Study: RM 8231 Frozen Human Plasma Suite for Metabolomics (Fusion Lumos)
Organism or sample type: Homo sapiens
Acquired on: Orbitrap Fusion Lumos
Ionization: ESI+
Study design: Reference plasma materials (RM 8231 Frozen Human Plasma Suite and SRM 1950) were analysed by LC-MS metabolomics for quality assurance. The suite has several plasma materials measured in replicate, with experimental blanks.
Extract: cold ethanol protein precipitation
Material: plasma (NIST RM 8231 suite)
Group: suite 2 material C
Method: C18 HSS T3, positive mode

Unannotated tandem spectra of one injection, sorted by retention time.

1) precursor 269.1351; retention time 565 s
pico 269.1340 intens. 46; pico 242.9254 intens. 44; pico 185.1310 intens. 43; pico 171.1166 intens. 46; pico 131.0851 intens. 46
pico 123.0412 intens. 43; pico 120.0800 intens. 54; pico 107.0850 intens. 62; pico 95.0849 intens. 66; pico 93.0694 intens. 69
pico 84.9590 intens. 100; pico 83.0849 intens. 55; pico 81.0692 intens. 90; pico 71.0851 intens. 49; pico 70.0645 intens. 43
pico 69.0693 intens. 92; pico 57.0694 intens. 83; pico 55.0538 intens. 45

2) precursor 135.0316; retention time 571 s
pico 107.0001 intens. 9; pico 102.9695 intens. 12; pico 95.0485 intens. 3; pico 88.9899 intens. 10; pico 84.9590 intens. 100
pico 79.0536 intens. 5; pico 70.9797 intens. 17; pico 56.9644 intens. 50

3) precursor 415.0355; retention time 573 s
pico 415.0359 intens. 25; pico 344.9752 intens. 100; pico 331.2144 intens. 10; pico 326.9664 intens. 9; pico 313.2037 intens. 18
pico 167.0547 intens. 3; pico 107.9659 intens. 4; pico 91.0565 intens. 85; pico 73.0461 intens. 65

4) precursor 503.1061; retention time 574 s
pico 415.0345 intens. 14; pico 359.0266 intens. 12; pico 344.9745 intens. 32; pico 299.0603 intens. 100; pico 283.0295 intens. 9
pico 281.0506 intens. 11; pico 264.2684 intens. 5; pico 239.0939 intens. 16; pico 221.0838 intens. 4; pico 167.0547 intens. 66
pico 149.0442 intens. 32; pico 107.9661 intens. 4; pico 91.0569 intens. 28; pico 73.0464 intens. 27

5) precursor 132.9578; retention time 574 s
pico 123.0130 intens. 15; pico 119.0181 intens. 17; pico 105.0691 intens. 10; pico 105.0025 intens. 100; pico 104.9071 intens. 9
pico 101.0076 intens. 4; pico 91.0535 intens. 4; pico 91.0233 intens. 6; pico 90.9470 intens. 3; pico 86.9920 intens. 78
pico 86.0957 intens. 3; pico 72.9365 intens. 6; pico 68.9816 intens. 48; pico 56.9418 intens. 10

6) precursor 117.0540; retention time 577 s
pico 102.9695 intens. 12; pico 84.9590 intens. 100; pico 56.9644 intens. 94

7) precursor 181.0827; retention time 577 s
pico 163.0385 intens. 9; pico 149.0229 intens. 18; pico 138.0658 intens. 4; pico 124.0501 intens. 13; pico 121.0279 intens. 4
pico 102.9698 intens. 12; pico 84.9593 intens. 100; pico 56.9646 intens. 9

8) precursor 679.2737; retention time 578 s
pico 679.2726 intens. 100; pico 503.2419 intens. 16; pico 481.2600 intens. 31; pico 415.1904 intens. 10; pico 327.6557 intens. 5
pico 309.1262 intens. 13; pico 287.1483 intens. 10; pico 283.1128 intens. 13; pico 243.1211 intens. 5; pico 239.0862 intens. 16
pico 129.1098 intens. 5; pico 107.9661 intens. 12

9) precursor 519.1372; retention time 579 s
pico 415.0354 intens. 9; pico 359.0270 intens. 10; pico 344.9750 intens. 23; pico 299.0604 intens. 100; pico 283.0294 intens. 7
pico 281.0506 intens. 13; pico 239.0934 intens. 8; pico 225.0419 intens. 8; pico 223.0628 intens. 4; pico 167.0543 intens. 38
pico 149.0438 intens. 22; pico 91.0565 intens. 21; pico 73.0461 intens. 19

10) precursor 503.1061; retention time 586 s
pico 415.0344 intens. 15; pico 359.0270 intens. 15; pico 344.9747 intens. 30; pico 299.0604 intens. 100; pico 283.0290 intens. 6
pico 281.0506 intens. 12; pico 264.2677 intens. 5; pico 239.0939 intens. 16; pico 221.0837 intens. 4; pico 167.0547 intens. 64
pico 149.0442 intens. 28; pico 107.9664 intens. 4; pico 91.0569 intens. 27; pico 73.0464 intens. 25

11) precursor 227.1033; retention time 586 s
pico 227.1033 intens. 100; pico 207.0534 intens. 38; pico 205.0902 intens. 80; pico 189.0429 intens. 18; pico 183.0772 intens. 51
pico 181.0378 intens. 8; pico 174.0721 intens. 6; pico 163.0273 intens. 42; pico 161.0641 intens. 57; pico 152.0590 intens. 6
pico 145.0168 intens. 14; pico 139.0510 intens. 30; pico 126.0433 intens. 13; pico 119.0011 intens. 17; pico 113.0355 intens. 4
pico 100.9906 intens. 16; pico 89.0593 intens. 7; pico 56.9646 intens. 21

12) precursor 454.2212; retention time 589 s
pico 454.2195 intens. 100; pico 417.8995 intens. 5; pico 413.3152 intens. 6; pico 396.2169 intens. 21; pico 117.9534 intens. 4
pico 107.9663 intens. 12

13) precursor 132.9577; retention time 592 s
pico 123.0131 intens. 16; pico 119.0181 intens. 18; pico 105.0691 intens. 10; pico 105.0025 intens. 100; pico 104.9070 intens. 10
pico 101.0076 intens. 3; pico 91.0535 intens. 4; pico 91.0233 intens. 6; pico 90.9470 intens. 3; pico 86.9920 intens. 82
pico 86.0958 intens. 3; pico 72.9365 intens. 7; pico 68.9816 intens. 53; pico 56.9418 intens. 12

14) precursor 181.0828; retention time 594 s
pico 163.0384 intens. 9; pico 149.0228 intens. 17; pico 138.0656 intens. 3; pico 124.0499 intens. 11; pico 121.0278 intens. 4
pico 102.9697 intens. 12; pico 84.9591 intens. 100; pico 56.9644 intens. 9

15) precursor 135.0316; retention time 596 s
pico 107.0001 intens. 9; pico 102.9695 intens. 13; pico 95.0484 intens. 4; pico 88.9899 intens. 13; pico 84.9590 intens. 100
pico 79.0536 intens. 5; pico 70.9797 intens. 20; pico 56.9644 intens. 56

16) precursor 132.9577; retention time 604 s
pico 123.0131 intens. 16; pico 119.0181 intens. 18; pico 105.0692 intens. 10; pico 105.0026 intens. 100; pico 104.9071 intens. 9
pico 101.0076 intens. 4; pico 91.0535 intens. 4; pico 91.0233 intens. 5; pico 90.9470 intens. 3; pico 86.9921 intens. 81
pico 72.9366 intens. 6; pico 68.9816 intens. 50; pico 56.9418 intens. 11

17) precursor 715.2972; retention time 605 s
pico 715.2969 intens. 7; pico 615.5488 intens. 6; pico 539.2661 intens. 100; pico 481.2610 intens. 18; pico 429.6920 intens. 6
pico 362.8112 intens. 5; pico 202.8271 intens. 5; pico 170.9160 intens. 5; pico 107.9659 intens. 13

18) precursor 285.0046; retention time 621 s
pico 267.9780 intens. 45; pico 238.9991 intens. 6; pico 225.9675 intens. 100; pico 211.9883 intens. 4; pico 197.9729 intens. 5
pico 187.0617 intens. 4; pico 169.0513 intens. 4; pico 158.0832 intens. 8; pico 145.0517 intens. 6; pico 143.0723 intens. 24
pico 131.0723 intens. 3; pico 117.0567 intens. 34; pico 57.0697 intens. 4

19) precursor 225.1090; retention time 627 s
pico 225.1081 intens. 100; pico 183.1146 intens. 33; pico 179.0691 intens. 56; pico 169.0997 intens. 26; pico 166.0574 intens. 31
pico 95.0845 intens. 62; pico 94.0727 intens. 35; pico 93.0693 intens. 35; pico 84.9589 intens. 68; pico 84.0800 intens. 25
pico 81.0691 intens. 59; pico 71.0488 intens. 35; pico 69.0691 intens. 47; pico 67.0537 intens. 46; pico 57.0693 intens. 59
pico 56.9644 intens. 30; pico 55.0539 intens. 43; pico 55.0175 intens. 25

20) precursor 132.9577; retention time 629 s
pico 123.0131 intens. 16; pico 119.0181 intens. 19; pico 118.0599 intens. 6; pico 117.0565 intens. 3; pico 105.0691 intens. 9
pico 105.0025 intens. 100; pico 104.9071 intens. 8; pico 101.0077 intens. 4; pico 91.0535 intens. 4; pico 91.0233 intens. 5
pico 90.9470 intens. 3; pico 86.9920 intens. 82; pico 86.0957 intens. 3; pico 72.9365 intens. 6; pico 68.9816 intens. 50
pico 56.9418 intens. 11

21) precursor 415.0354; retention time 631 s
pico 415.0348 intens. 23; pico 344.9748 intens. 100; pico 331.2138 intens. 10; pico 326.9657 intens. 8; pico 313.2031 intens. 20
pico 295.1940 intens. 5; pico 107.9658 intens. 6; pico 91.0564 intens. 91; pico 80.9472 intens. 3; pico 73.0461 intens. 71
pico 61.0100 intens. 3

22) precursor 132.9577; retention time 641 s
pico 123.0131 intens. 16; pico 119.0182 intens. 19; pico 105.0692 intens. 9; pico 105.0026 intens. 100; pico 104.9071 intens. 9
pico 101.0077 intens. 4; pico 91.0536 intens. 4; pico 91.0233 intens. 5; pico 90.9470 intens. 3; pico 86.9921 intens. 77
pico 72.9366 intens. 6; pico 68.9816 intens. 48; pico 56.9418 intens. 11

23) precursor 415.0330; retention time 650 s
pico 415.0365 intens. 5; pico 367.1832 intens. 34; pico 344.9753 intens. 26; pico 313.2038 intens. 6; pico 270.0765 intens. 12
pico 269.0733 intens. 5; pico 248.1251 intens. 10; pico 247.1222 intens. 3; pico 222.1098 intens. 100; pico 221.1065 intens. 47
pico 172.0962 intens. 6; pico 91.0569 intens. 23; pico 73.0464 intens. 18

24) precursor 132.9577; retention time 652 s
pico 123.0130 intens. 15; pico 119.0181 intens. 19; pico 105.0691 intens. 9; pico 105.0025 intens. 100; pico 104.9071 intens. 8
pico 101.0077 intens. 4; pico 91.0536 intens. 4; pico 91.0233 intens. 6; pico 90.9470 intens. 3; pico 86.9920 intens. 80
pico 72.9365 intens. 5; pico 68.9816 intens. 49; pico 56.9418 intens. 10

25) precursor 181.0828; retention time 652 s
pico 163.0381 intens. 9; pico 149.0225 intens. 16; pico 124.0498 intens. 8; pico 121.0276 intens. 4; pico 102.9695 intens. 11
pico 84.9590 intens. 100; pico 56.9644 intens. 9

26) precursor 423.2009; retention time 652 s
pico 406.1948 intens. 93; pico 175.9118 intens. 29; pico 159.1191 intens. 29; pico 107.9660 intens. 100; pico 80.9473 intens. 32
pico 78.8724 intens. 29; pico 70.0982 intens. 27; pico 69.9560 intens. 28; pico 62.8842 intens. 25

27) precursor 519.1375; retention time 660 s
pico 415.0354 intens. 11; pico 359.0269 intens. 9; pico 344.9747 intens. 24; pico 299.0603 intens. 100; pico 283.0294 intens. 9
pico 281.0503 intens. 10; pico 239.0942 intens. 9; pico 225.0419 intens. 7; pico 223.0629 intens. 4; pico 181.0701 intens. 3
pico 167.0547 intens. 44; pico 149.0442 intens. 20; pico 107.9664 intens. 4; pico 91.0569 intens. 21; pico 73.0464 intens. 21

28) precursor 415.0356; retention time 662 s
pico 415.0350 intens. 23; pico 345.0245 intens. 3; pico 344.9753 intens. 100; pico 331.2144 intens. 8; pico 326.9648 intens. 7
pico 313.2034 intens. 19; pico 295.1942 intens. 6; pico 107.9661 intens. 3; pico 91.0565 intens. 96; pico 73.0461 intens. 71

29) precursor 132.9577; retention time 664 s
pico 123.0130 intens. 16; pico 119.0181 intens. 18; pico 105.0691 intens. 10; pico 105.0025 intens. 100; pico 104.9071 intens. 8
pico 101.0077 intens. 4; pico 91.0535 intens. 4; pico 91.0233 intens. 5; pico 90.9470 intens. 3; pico 86.9920 intens. 82
pico 72.9365 intens. 7; pico 68.9816 intens. 52; pico 56.9418 intens. 12

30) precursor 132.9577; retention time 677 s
pico 123.0130 intens. 15; pico 119.0181 intens. 17; pico 105.0691 intens. 9; pico 105.0025 intens. 100; pico 104.9071 intens. 9
pico 101.0076 intens. 4; pico 91.0535 intens. 4; pico 91.0233 intens. 5; pico 90.9469 intens. 3; pico 86.9920 intens. 80
pico 72.9365 intens. 6; pico 68.9816 intens. 50; pico 56.9418 intens. 10

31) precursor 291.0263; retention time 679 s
pico 291.0262 intens. 100; pico 211.0694 intens. 52; pico 211.0468 intens. 2; pico 204.9329 intens. 2; pico 188.0795 intens. 10
pico 125.9347 intens. 74; pico 62.9811 intens. 6

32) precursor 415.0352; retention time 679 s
pico 415.0348 intens. 22; pico 345.0231 intens. 3; pico 344.9748 intens. 100; pico 344.9264 intens. 3; pico 331.2146 intens. 10
pico 326.9661 intens. 7; pico 313.2029 intens. 20; pico 295.1927 intens. 4; pico 105.0721 intens. 3; pico 91.0565 intens. 88
pico 73.0461 intens. 66; pico 61.0099 intens. 3

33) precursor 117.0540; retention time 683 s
pico 102.9696 intens. 12; pico 84.9590 intens. 100; pico 56.9644 intens. 96

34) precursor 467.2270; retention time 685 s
pico 467.2262 intens. 100; pico 449.2168 intens. 10; pico 107.9659 intens. 18; pico 88.9742 intens. 4; pico 80.9474 intens. 6
pico 57.0693 intens. 5

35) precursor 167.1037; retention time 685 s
pico 124.0502 intens. 13; pico 121.0161 intens. 3; pico 107.0005 intens. 5; pico 106.9633 intens. 4; pico 104.9477 intens. 6
pico 102.9698 intens. 12; pico 88.9901 intens. 7; pico 84.9592 intens. 100; pico 70.9799 intens. 12; pico 58.9423 intens. 5
pico 56.9645 intens. 20

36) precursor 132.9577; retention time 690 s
pico 123.0137 intens. 15; pico 119.0188 intens. 19; pico 105.0697 intens. 9; pico 105.0031 intens. 100; pico 104.9076 intens. 8
pico 101.0082 intens. 4; pico 91.0540 intens. 4; pico 91.0238 intens. 6; pico 90.9475 intens. 4; pico 86.9925 intens. 80
pico 72.9370 intens. 5; pico 68.9820 intens. 51; pico 56.9421 intens. 11

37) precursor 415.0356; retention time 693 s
pico 415.0352 intens. 21; pico 344.9752 intens. 100; pico 331.2142 intens. 10; pico 326.9659 intens. 8; pico 313.2034 intens. 19
pico 295.1939 intens. 4; pico 107.9659 intens. 6; pico 105.0722 intens. 3; pico 91.0565 intens. 92; pico 80.9471 intens. 3
pico 73.0461 intens. 67; pico 61.0099 intens. 4

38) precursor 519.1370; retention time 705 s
pico 415.0361 intens. 9; pico 359.0273 intens. 9; pico 344.9749 intens. 25; pico 299.0604 intens. 100; pico 283.0296 intens. 8
pico 281.0506 intens. 11; pico 239.0936 intens. 7; pico 225.0410 intens. 6; pico 223.0629 intens. 3; pico 167.0543 intens. 44
pico 149.0437 intens. 20; pico 107.9658 intens. 4; pico 91.0564 intens. 21; pico 73.0461 intens. 20

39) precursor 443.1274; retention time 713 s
pico 443.1309 intens. 7; pico 359.2458 intens. 11; pico 341.2347 intens. 33; pico 323.2237 intens. 7; pico 281.1117 intens. 13
pico 267.0958 intens. 100; pico 221.0025 intens. 15; pico 204.9353 intens. 6; pico 159.0022 intens. 11; pico 148.9816 intens. 12
pico 126.9280 intens. 6; pico 118.9706 intens. 19; pico 107.9659 intens. 6; pico 104.9914 intens. 29; pico 62.9812 intens. 9

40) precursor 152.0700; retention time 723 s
pico 152.0713 intens. 33; pico 134.0594 intens. 13; pico 124.0750 intens. 18; pico 124.0209 intens. 21; pico 119.0358 intens. 7
pico 110.0594 intens. 100; pico 109.0099 intens. 9; pico 107.0486 intens. 10; pico 106.0644 intens. 20; pico 96.0802 intens. 9
pico 96.0436 intens. 7; pico 94.0648 intens. 7; pico 93.0327 intens. 9; pico 92.0489 intens. 24; pico 82.0644 intens. 7
pico 80.0488 intens. 23; pico 79.0536 intens. 14; pico 65.0381 intens. 16

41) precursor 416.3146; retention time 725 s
pico 347.9726 intens. 14; pico 346.9732 intens. 100; pico 345.9728 intens. 11; pico 344.9791 intens. 14; pico 318.8043 intens. 10
pico 259.0932 intens. 20; pico 160.1197 intens. 15; pico 123.0406 intens. 15; pico 93.0537 intens. 20; pico 92.0558 intens. 10
pico 91.0567 intens. 89; pico 78.9698 intens. 8; pico 73.0463 intens. 80

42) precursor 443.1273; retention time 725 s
pico 443.1267 intens. 9; pico 341.2350 intens. 5; pico 309.1062 intens. 11; pico 281.1115 intens. 22; pico 267.0958 intens. 100
pico 221.0022 intens. 8; pico 178.9917 intens. 26; pico 159.0020 intens. 9; pico 148.9815 intens. 5; pico 131.9785 intens. 7
pico 120.9862 intens. 4; pico 118.9707 intens. 49; pico 104.9915 intens. 22; pico 62.9812 intens. 8

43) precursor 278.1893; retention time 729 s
pico 278.1895 intens. 100; pico 249.1505 intens. 23; pico 248.1428 intens. 2; pico 234.1270 intens. 28; pico 201.1507 intens. 2
pico 200.1429 intens. 2; pico 186.1273 intens. 3

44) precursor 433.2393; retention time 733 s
pico 402.1358 intens. 28; pico 392.1975 intens. 44; pico 264.0149 intens. 100; pico 258.1475 intens. 74; pico 246.0438 intens. 29
pico 220.0253 intens. 45; pico 218.0087 intens. 35; pico 173.0585 intens. 78; pico 89.0587 intens. 23; pico 84.9450 intens. 22
pico 65.0718 intens. 22

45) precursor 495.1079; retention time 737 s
pico 397.1405 intens. 8; pico 142.9374 intens. 100

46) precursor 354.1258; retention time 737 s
pico 354.1265 intens. 85; pico 279.0947 intens. 19; pico 253.0790 intens. 100; pico 247.1226 intens. 6; pico 221.1071 intens. 38
pico 210.0368 intens. 49; pico 84.0805 intens. 19

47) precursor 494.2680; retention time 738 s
pico 494.2686 intens. 66; pico 414.3356 intens. 27; pico 397.1405 intens. 7; pico 396.3251 intens. 11; pico 184.0723 intens. 8
pico 142.9375 intens. 100; pico 89.0589 intens. 7

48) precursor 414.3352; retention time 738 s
pico 345.9755 intens. 24; pico 344.9754 intens. 95; pico 326.9655 intens. 7; pico 313.2039 intens. 3; pico 255.1190 intens. 4
pico 222.1098 intens. 5; pico 221.1070 intens. 3; pico 209.0781 intens. 6; pico 176.9915 intens. 7; pico 142.9374 intens. 22
pico 123.0406 intens. 11; pico 105.0723 intens. 4; pico 91.0565 intens. 100; pico 81.0693 intens. 4; pico 73.0461 intens. 77

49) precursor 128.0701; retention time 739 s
pico 128.0703 intens. 13; pico 102.0457 intens. 5; pico 100.0750 intens. 68; pico 83.0723 intens. 5; pico 82.0645 intens. 15
pico 70.0646 intens. 100; pico 68.0490 intens. 3; pico 55.0539 intens. 6

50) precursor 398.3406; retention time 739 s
pico 398.3413 intens. 16; pico 350.1860 intens. 21; pico 339.1482 intens. 9; pico 338.1547 intens. 4; pico 318.1077 intens. 6
pico 269.0737 intens. 9; pico 259.1151 intens. 3; pico 253.0784 intens. 11; pico 247.1224 intens. 11; pico 222.1098 intens. 9
pico 221.1065 intens. 100; pico 156.1013 intens. 4; pico 142.9378 intens. 5

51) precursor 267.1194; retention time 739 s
pico 239.1170 intens. 30; pico 225.1015 intens. 100; pico 212.0936 intens. 5; pico 211.1221 intens. 6; pico 197.1065 intens. 19
pico 55.0175 intens. 3

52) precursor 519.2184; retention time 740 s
pico 415.0343 intens. 11; pico 359.0266 intens. 10; pico 344.9754 intens. 28; pico 343.1871 intens. 37; pico 299.0607 intens. 100
pico 283.0295 intens. 9; pico 281.0509 intens. 11; pico 239.0936 intens. 7; pico 225.0414 intens. 5; pico 223.0626 intens. 4
pico 199.0203 intens. 16; pico 195.0981 intens. 4; pico 181.0842 intens. 5; pico 167.0545 intens. 44; pico 149.0439 intens. 23
pico 142.9376 intens. 4; pico 91.0566 intens. 23; pico 73.0461 intens. 22

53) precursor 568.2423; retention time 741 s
pico 551.2388 intens. 46; pico 393.2202 intens. 44; pico 331.2242 intens. 37; pico 300.1399 intens. 97; pico 299.1376 intens. 100
pico 287.1355 intens. 65; pico 283.1120 intens. 60; pico 282.1119 intens. 50; pico 184.0723 intens. 92; pico 161.0621 intens. 41
pico 155.1431 intens. 28; pico 147.0463 intens. 47; pico 123.0405 intens. 36; pico 95.0153 intens. 29; pico 89.0589 intens. 45
pico 70.0647 intens. 31

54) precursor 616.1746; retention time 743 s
pico 616.1735 intens. 100; pico 557.1611 intens. 93; pico 498.1482 intens. 16

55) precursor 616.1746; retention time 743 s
pico 558.1650 intens. 100; pico 557.1646 intens. 7; pico 499.1510 intens. 16; pico 299.1378 intens. 29; pico 297.1225 intens. 5
pico 251.0445 intens. 6; pico 183.0620 intens. 6; pico 123.0411 intens. 10; pico 81.0694 intens. 6

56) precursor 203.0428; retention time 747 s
pico 203.0428 intens. 25; pico 168.0836 intens. 3; pico 166.0768 intens. 100; pico 165.0690 intens. 62; pico 157.1005 intens. 4

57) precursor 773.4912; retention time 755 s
pico 398.2404 intens. 100; pico 185.0759 intens. 14; pico 184.0727 intens. 88; pico 124.9995 intens. 5; pico 86.0960 intens. 12

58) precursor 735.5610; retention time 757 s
pico 187.0803 intens. 4; pico 186.0772 intens. 29; pico 185.0760 intens. 38; pico 184.0727 intens. 100; pico 124.9992 intens. 8
pico 87.0992 intens. 4; pico 86.0958 intens. 15; pico 60.0804 intens. 4

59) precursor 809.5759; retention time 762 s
pico 186.0772 intens. 22; pico 185.0760 intens. 31; pico 184.0727 intens. 100; pico 124.9991 intens. 10; pico 87.0992 intens. 4
pico 86.0958 intens. 18; pico 60.0804 intens. 4

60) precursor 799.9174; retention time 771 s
pico 186.0770 intens. 19; pico 185.0757 intens. 27; pico 184.0726 intens. 100; pico 124.9990 intens. 10; pico 87.0992 intens. 4
pico 86.0957 intens. 15; pico 60.0803 intens. 4
